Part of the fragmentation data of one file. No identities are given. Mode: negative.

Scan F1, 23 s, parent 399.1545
mz,intensity
399.1548,19
353.1491,100
202.0788,13
92.0345,16
61.0206,12

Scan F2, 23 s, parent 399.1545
mz,intensity
399.1546,22
353.1491,100
92.0345,16

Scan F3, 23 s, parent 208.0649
mz,intensity
208.0652,100
79.9575,6

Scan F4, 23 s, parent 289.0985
mz,intensity
202.0788,9
61.9884,100

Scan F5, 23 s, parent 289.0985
mz,intensity
202.0788,7
61.9884,100

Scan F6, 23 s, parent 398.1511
mz,intensity
353.1490,63
352.1457,100

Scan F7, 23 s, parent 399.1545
mz,intensity
399.1550,21
353.1493,100

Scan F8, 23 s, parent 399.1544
mz,intensity
353.1491,100
202.0788,23
185.0761,16
105.0379,16
92.0345,33
74.0239,32
61.0206,69

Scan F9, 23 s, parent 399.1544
mz,intensity
353.1490,100
92.0345,29
74.0240,28
61.0206,59

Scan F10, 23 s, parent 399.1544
mz,intensity
353.1490,100
61.0206,51

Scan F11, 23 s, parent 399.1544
mz,intensity
353.1491,100
61.0206,62

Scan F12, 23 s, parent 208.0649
mz,intensity
208.0650,100
79.9574,63

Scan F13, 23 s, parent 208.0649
mz,intensity
208.0652,100
79.9575,58

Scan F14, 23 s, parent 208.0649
mz,intensity
208.0652,100
79.9574,59

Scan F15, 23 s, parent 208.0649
mz,intensity
208.0652,100
79.9574,62

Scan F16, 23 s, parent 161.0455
mz,intensity
73.0295,100

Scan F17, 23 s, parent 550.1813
mz,intensity
550.1813,100

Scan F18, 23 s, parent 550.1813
mz,intensity
208.0651,100
79.9574,13

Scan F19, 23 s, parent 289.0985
mz,intensity
202.0788,9
61.9884,100

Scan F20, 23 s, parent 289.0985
mz,intensity
202.0788,14
61.9884,100

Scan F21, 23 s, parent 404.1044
mz,intensity
404.1046,5
202.0788,7
61.9885,100

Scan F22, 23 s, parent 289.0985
mz,intensity
202.0788,6
61.9885,100

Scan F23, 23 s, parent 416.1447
mz,intensity
416.1447,15
399.1544,100
398.1511,13
353.1489,11
289.0985,18

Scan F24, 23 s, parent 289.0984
mz,intensity
202.0788,11
61.9885,100

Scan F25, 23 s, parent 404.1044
mz,intensity
404.1043,100

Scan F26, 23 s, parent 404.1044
mz,intensity
202.0788,6
61.9884,100

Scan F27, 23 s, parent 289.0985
mz,intensity
202.0788,5
61.9884,100

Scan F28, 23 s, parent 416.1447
mz,intensity
416.1447,11
202.0788,6
61.9885,100

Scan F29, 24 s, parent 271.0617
mz,intensity
271.0616,40
139.0194,100

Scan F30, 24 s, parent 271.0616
mz,intensity
271.0620,100
202.0788,4
139.0196,58

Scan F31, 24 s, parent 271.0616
mz,intensity
271.0617,100
139.0195,61

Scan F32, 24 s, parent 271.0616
mz,intensity
271.0616,100
202.0788,5
139.0194,58

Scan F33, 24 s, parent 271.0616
mz,intensity
271.0618,100
139.0195,58

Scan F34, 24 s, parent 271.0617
mz,intensity
271.0617,100

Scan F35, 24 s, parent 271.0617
mz,intensity
271.0618,100
139.0195,61

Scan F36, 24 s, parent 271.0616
mz,intensity
271.0616,38
139.0195,100
95.0165,4

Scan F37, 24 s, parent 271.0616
mz,intensity
271.0616,44
139.0195,100

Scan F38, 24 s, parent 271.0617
mz,intensity
271.0617,100
139.0195,59

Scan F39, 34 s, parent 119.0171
mz,intensity
119.0171,52
74.0240,100

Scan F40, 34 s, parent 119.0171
mz,intensity
119.0172,56
74.0240,100
61.9884,16

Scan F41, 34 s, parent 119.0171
mz,intensity
119.0172,58
74.0240,100

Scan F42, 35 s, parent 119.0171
mz,intensity
119.0171,83
117.0194,100

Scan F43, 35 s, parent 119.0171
mz,intensity
119.0171,27
74.0239,100
61.9884,17

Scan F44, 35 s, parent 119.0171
mz,intensity
119.0171,30
74.0240,100
61.9884,48

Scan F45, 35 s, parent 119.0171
mz,intensity
74.0239,100

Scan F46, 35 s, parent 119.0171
mz,intensity
74.0240,100

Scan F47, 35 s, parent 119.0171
mz,intensity
119.0171,51
74.0239,100

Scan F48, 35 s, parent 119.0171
mz,intensity
119.0172,54
74.0240,100

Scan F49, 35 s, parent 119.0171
mz,intensity
119.0170,56
74.0239,100

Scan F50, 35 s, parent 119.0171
mz,intensity
119.0169,55
74.0239,100

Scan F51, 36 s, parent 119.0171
mz,intensity
74.0240,100

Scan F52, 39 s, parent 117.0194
mz,intensity
117.0194,61
73.0296,100

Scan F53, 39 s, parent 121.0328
mz,intensity
121.0329,100
103.0223,9
76.0396,80

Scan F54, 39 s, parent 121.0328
mz,intensity
121.0330,100
103.0223,10
76.0397,81

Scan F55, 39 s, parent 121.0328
mz,intensity
121.0328,100
103.0222,10
76.0396,80

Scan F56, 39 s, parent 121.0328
mz,intensity
121.0329,100
76.0396,72

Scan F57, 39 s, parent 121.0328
mz,intensity
121.0330,100
103.0223,10
76.0397,84

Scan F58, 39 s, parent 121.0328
mz,intensity
121.0329,100
103.0222,9
76.0396,81

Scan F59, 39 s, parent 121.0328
mz,intensity
121.0330,100
103.0223,9
76.0397,78

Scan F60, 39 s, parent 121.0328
mz,intensity
121.0328,49
103.0222,9
76.0396,100
